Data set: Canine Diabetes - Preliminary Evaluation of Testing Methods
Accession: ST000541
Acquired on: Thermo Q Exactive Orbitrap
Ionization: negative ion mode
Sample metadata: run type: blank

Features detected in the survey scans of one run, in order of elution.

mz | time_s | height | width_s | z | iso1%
98.012 | 1022 | 1.3e5 | 3 | - | -
151.026 | 1022 | 1.3e5 | 2 | - | -
196.051 | 1022 | 1.2e5 | 2 | - | -
210.066 | 1022 | 1.2e5 | 2 | - | -
210.054 | 1022 | 8.2e4 | 2 | - | -
173.082 | 1022 | 7.0e4 | 2 | - | -
212.069 | 1022 | 6.6e4 | 2 | - | -
125.055 | 1022 | 3.7e4 | 2 | - | -
195.042 | 1022 | 1.6e5 | 4 | - | -
223.074 | 1022 | 1.4e5 | 2 | - | -
222.054 | 1022 | 6.9e4 | 2 | - | -
250.085 | 1022 | 5.3e4 | 2 | - | -
201.065 | 1022 | 5.2e4 | 2 | - | -
224.081 | 1022 | 4.7e4 | 2 | - | -
151.039 | 1022 | 4.5e4 | 3 | - | -
237.089 | 1022 | 3.7e4 | 3 | - | -
239.069 | 1022 | 3.4e4 | 2 | - | -
175.038 | 1022 | 3.1e4 | 3 | - | -
112.005 | 1023 | 4.3e4 | 1 | - | -
209.070 | 1023 | 4.1e4 | 3 | - | -
186.055 | 1023 | 6.0e4 | 3 | - | -
187.038 | 1023 | 4.0e4 | 2 | - | -
178.062 | 1023 | 3.5e4 | 1 | - | -
206.058 | 1023 | 3.0e4 | 3 | - | -
96.009 | 1023 | 1.5e5 | 5 | - | -
159.043 | 1023 | 1.4e5 | 5 | - | -
180.045 | 1023 | 1.4e5 | 3 | - | -
166.029 | 1023 | 1.4e5 | 3 | - | -
172.040 | 1023 | 1.3e5 | 3 | - | -
171.934 | 1023 | 1.3e5 | 3 | - | -
137.036 | 1023 | 1.2e5 | 6 | - | -
172.052 | 1023 | 1.2e5 | 5 | - | -
197.047 | 1023 | 1.2e5 | 3 | - | -
170.060 | 1023 | 1.1e5 | 5 | - | -
198.042 | 1023 | 1.1e5 | 4 | - | -
193.027 | 1023 | 1.1e5 | 3 | - | -
221.058 | 1023 | 1.0e5 | 4 | - | -
220.063 | 1023 | 1.0e5 | 3 | - | -
204.031 | 1023 | 9.3e4 | 3 | - | -
207.055 | 1023 | 9.0e4 | 3 | - | -
162.031 | 1023 | 8.9e4 | 5 | - | -
210.078 | 1023 | 8.4e4 | 4 | - | -
158.055 | 1023 | 7.9e4 | 3 | - | -
107.996 | 1023 | 7.8e4 | 4 | - | -
208.050 | 1023 | 7.0e4 | 4 | - | -
109.016 | 1023 | 6.8e4 | 3 | - | -
199.063 | 1023 | 6.4e4 | 2 | - | -
212.058 | 1023 | 6.4e4 | 5 | - | -
108.009 | 1023 | 6.3e4 | 5 | - | -
172.015 | 1023 | 6.1e4 | 3 | - | -
209.047 | 1023 | 6.0e4 | 2 | - | -
197.071 | 1023 | 5.9e4 | 5 | - | -
170.011 | 1023 | 5.4e4 | 3 | - | -
205.027 | 1023 | 5.3e4 | 3 | - | -
177.021 | 1023 | 5.2e4 | 3 | - | -
182.024 | 1023 | 5.2e4 | 3 | - | -
194.060 | 1023 | 5.2e4 | 3 | - | -
177.033 | 1023 | 4.7e4 | 3 | - | -
247.074 | 1023 | 4.6e4 | 2 | - | -
219.055 | 1023 | 4.4e4 | 2 | - | -
198.031 | 1023 | 4.3e4 | 2 | - | -
207.031 | 1023 | 4.2e4 | 2 | - | -
224.058 | 1023 | 4.0e4 | 3 | - | -
208.038 | 1023 | 4.0e4 | 3 | - | -
187.929 | 1023 | 3.9e4 | 2 | - | -
80.033 | 1023 | 3.8e4 | 4 | - | -
222.066 | 1023 | 3.8e4 | 3 | - | -
111.937 | 1023 | 3.7e4 | 3 | - | -
203.057 | 1023 | 3.7e4 | 2 | - | -
221.047 | 1023 | 3.5e4 | 2 | - | -
211.038 | 1023 | 2.9e4 | 2 | - | -
223.062 | 1023 | 2.9e4 | 3 | - | -
122.012 | 1024 | 6.7e4 | 6 | - | -
190.928 | 1024 | 5.2e4 | 2 | - | -
233.058 | 1024 | 5.1e4 | 3 | - | -
222.042 | 1024 | 4.3e4 | 2 | - | -
211.063 | 1024 | 4.2e4 | 5 | - | -
230.047 | 1024 | 4.0e4 | 1 | - | -
206.035 | 1024 | 3.9e4 | 3 | - | -
234.079 | 1024 | 3.6e4 | 2 | - | -
188.047 | 1024 | 3.6e4 | 1 | - | -
186.031 | 1024 | 3.4e4 | 2 | - | -
188.034 | 1024 | 3.3e4 | 5 | - | -
135.056 | 1024 | 3.2e4 | 3 | - | -
219.067 | 1024 | 3.2e4 | 1 | - | -
234.053 | 1024 | 2.9e4 | 3 | - | -
174.067 | 1024 | 2.8e4 | 5 | - | -
208.063 | 1024 | 1.6e5 | 3 | - | -
195.056 | 1024 | 1.1e5 | 5 | - | -
184.027 | 1024 | 8.9e4 | 5 | - | -
107.941 | 1024 | 5.8e4 | 3 | - | -
220.050 | 1024 | 5.5e4 | 1 | - | -
196.039 | 1024 | 5.3e4 | 2 | - | -
235.074 | 1024 | 5.3e4 | 4 | - | -
197.035 | 1024 | 4.7e4 | 2 | - | -
173.023 | 1024 | 4.7e4 | 3 | - | -
170.072 | 1024 | 4.5e4 | 3 | - | -
146.939 | 1024 | 4.4e4 | 4 | - | -
208.027 | 1024 | 3.5e4 | 2 | - | -
193.016 | 1024 | 3.5e4 | 2 | - | -
161.023 | 1024 | 3.3e4 | 2 | - | -
201.042 | 1024 | 3.2e4 | 1 | - | -
221.070 | 1024 | 3.1e4 | 2 | - | -
185.022 | 1024 | 2.6e4 | 2 | - | -
193.052 | 1024 | 1.7e5 | 3 | - | -
169.016 | 1024 | 1.6e5 | 2 | - | -
168.056 | 1024 | 1.6e5 | 3 | - | -
169.028 | 1024 | 1.5e5 | 3 | - | -
137.015 | 1024 | 1.5e5 | 3 | 1 | 14
105.009 | 1024 | 1.5e5 | 6 | - | -
207.043 | 1024 | 1.4e5 | 2 | - | -
179.024 | 1024 | 1.4e5 | 3 | - | -
108.949 | 1024 | 1.4e5 | 3 | - | -
101.014 | 1024 | 1.3e5 | 3 | - | -
190.016 | 1024 | 1.3e5 | 3 | - | -
158.024 | 1024 | 1.2e5 | 5 | - | -
182.060 | 1024 | 1.2e5 | 3 | - | -
77.014 | 1024 | 1.2e5 | 6 | - | -
181.028 | 1024 | 1.2e5 | 2 | - | -
181.040 | 1024 | 1.2e5 | 4 | - | -
148.015 | 1024 | 1.1e5 | 5 | - | -
205.052 | 1024 | 1.1e5 | 3 | - | -
195.067 | 1024 | 1.1e5 | 3 | - | -
170.024 | 1024 | 1.1e5 | 3 | - | -
194.035 | 1024 | 1.0e5 | 2 | - | -
192.045 | 1024 | 1.0e5 | 3 | - | -
218.047 | 1024 | 9.4e4 | 3 | - | -
156.008 | 1024 | 9.4e4 | 3 | - | -
174.031 | 1024 | 8.9e4 | 3 | - | -
149.036 | 1024 | 8.7e4 | 5 | - | -
195.031 | 1024 | 8.3e4 | 2 | - | -
94.029 | 1024 | 7.9e4 | 4 | - | -
196.027 | 1024 | 7.6e4 | 1 | - | -
219.043 | 1024 | 7.4e4 | 2 | - | -
171.020 | 1024 | 7.0e4 | 3 | - | -
160.015 | 1024 | 6.8e4 | 3 | - | -
148.945 | 1024 | 6.5e4 | 2 | - | -
210.042 | 1024 | 6.4e4 | 2 | - | -
120.009 | 1024 | 6.2e4 | 1 | - | -
207.067 | 1024 | 6.0e4 | 3 | - | -
232.063 | 1024 | 5.8e4 | 3 | - | -
180.020 | 1024 | 5.6e4 | 3 | - | -
205.039 | 1024 | 5.5e4 | 2 | - | -
203.036 | 1024 | 5.3e4 | 3 | - | -
216.031 | 1024 | 5.2e4 | 1 | - | -
159.020 | 1024 | 5.0e4 | 3 | - | -
222.079 | 1024 | 4.4e4 | 3 | - | -
231.043 | 1024 | 4.4e4 | 2 | - | -
194.023 | 1024 | 4.3e4 | 1 | - | -
218.035 | 1024 | 4.1e4 | 2 | - | -
190.041 | 1024 | 4.0e4 | 2 | - | -
217.027 | 1024 | 3.9e4 | 2 | - | -
150.010 | 1024 | 3.8e4 | 2 | - | -
162.010 | 1024 | 3.6e4 | 2 | - | -
203.024 | 1024 | 3.5e4 | 2 | - | -
169.942 | 1024 | 3.4e4 | 1 | - | -
161.059 | 1024 | 3.2e4 | 2 | - | -
185.083 | 1024 | 3.2e4 | 4 | - | -
232.051 | 1024 | 3.0e4 | 1 | - | -
211.050 | 1024 | 2.9e4 | 2 | - | -
248.069 | 1024 | 2.6e4 | 3 | - | -
235.062 | 1024 | 2.4e4 | 4 | - | -
92.014 | 1024 | 1.3e5 | 3 | - | -
182.036 | 1024 | 1.2e5 | 3 | - | -
151.018 | 1024 | 1.1e5 | 3 | - | -
178.041 | 1024 | 9.3e4 | 3 | - | -
180.057 | 1024 | 8.6e4 | 3 | - | -
82.029 | 1024 | 8.2e4 | 10 | - | -
189.021 | 1024 | 8.1e4 | 3 | - | -
164.013 | 1024 | 7.7e4 | 3 | - | -
76.006 | 1024 | 7.5e4 | 4 | - | -
134.012 | 1024 | 7.3e4 | 3 | - | -
139.018 | 1024 | 7.2e4 | 3 | - | -
124.944 | 1024 | 7.0e4 | 4 | - | -
153.046 | 1024 | 4.8e4 | 2 | - | -
147.008 | 1024 | 4.7e4 | 2 | - | -
147.056 | 1024 | 4.4e4 | 3 | - | -
178.016 | 1024 | 4.0e4 | 2 | - | -
182.011 | 1024 | 3.5e4 | 2 | - | -
217.039 | 1024 | 3.5e4 | 2 | - | -
148.003 | 1024 | 3.0e4 | 3 | - | -
245.058 | 1024 | 2.7e4 | 1 | - | -
150.948 | 1024 | 2.7e4 | 2 | - | -
136.028 | 1024 | 6.0e4 | 7 | - | -
133.945 | 1025 | 9.3e4 | 4 | - | -
109.942 | 1025 | 7.8e4 | 4 | - | -
112.015 | 1025 | 7.6e4 | 5 | - | -
112.019 | 1025 | 6.8e4 | 3 | - | -
134.000 | 1025 | 5.2e4 | 3 | - | -
100.006 | 1025 | 4.8e4 | 3 | - | -
133.004 | 1025 | 4.8e4 | 3 | - | -
125.015 | 1025 | 4.1e4 | 2 | - | -
149.940 | 1025 | 3.8e4 | 3 | - | -
92.000 | 1025 | 2.5e4 | 1 | - | -
74.003 | 1025 | 4.9e4 | 5 | - | -
87.020 | 1026 | 1.3e5 | 5 | - | -
82.971 | 1026 | 1.3e5 | 9 | - | -
83.001 | 1026 | 7.3e4 | 7 | - | -
114.031 | 1026 | 3.3e4 | 4 | - | -
98.975 | 1026 | 2.7e4 | 4 | - | -
150.043 | 1026 | 2.6e4 | 2 | - | -
80.916 | 1026 | 9.8e4 | 9 | - | -
88.019 | 1026 | 4.4e4 | 5 | - | -
128.046 | 1026 | 3.1e4 | 5 | - | -
134.047 | 1027 | 2.5e4 | 5 | - | -
78.022 | 1028 | 1.4e5 | 3 | - | -
115.051 | 1030 | 5.6e4 | 8 | - | -
118.993 | 1030 | 2.9e4 | 9 | - | -
102.022 | 1031 | 4.0e4 | 2 | - | -
83.996 | 1032 | 1.0e5 | 7 | - | -
210.983 | 1032 | 2.7e4 | 1 | - | -
93.009 | 1033 | 4.6e4 | 2 | - | -
103.017 | 1033 | 1.5e5 | 3 | - | -
83.996 | 1039 | 1.1e5 | 4 | 1 | 2
90.009 | 1044 | 3.2e4 | 2 | - | -
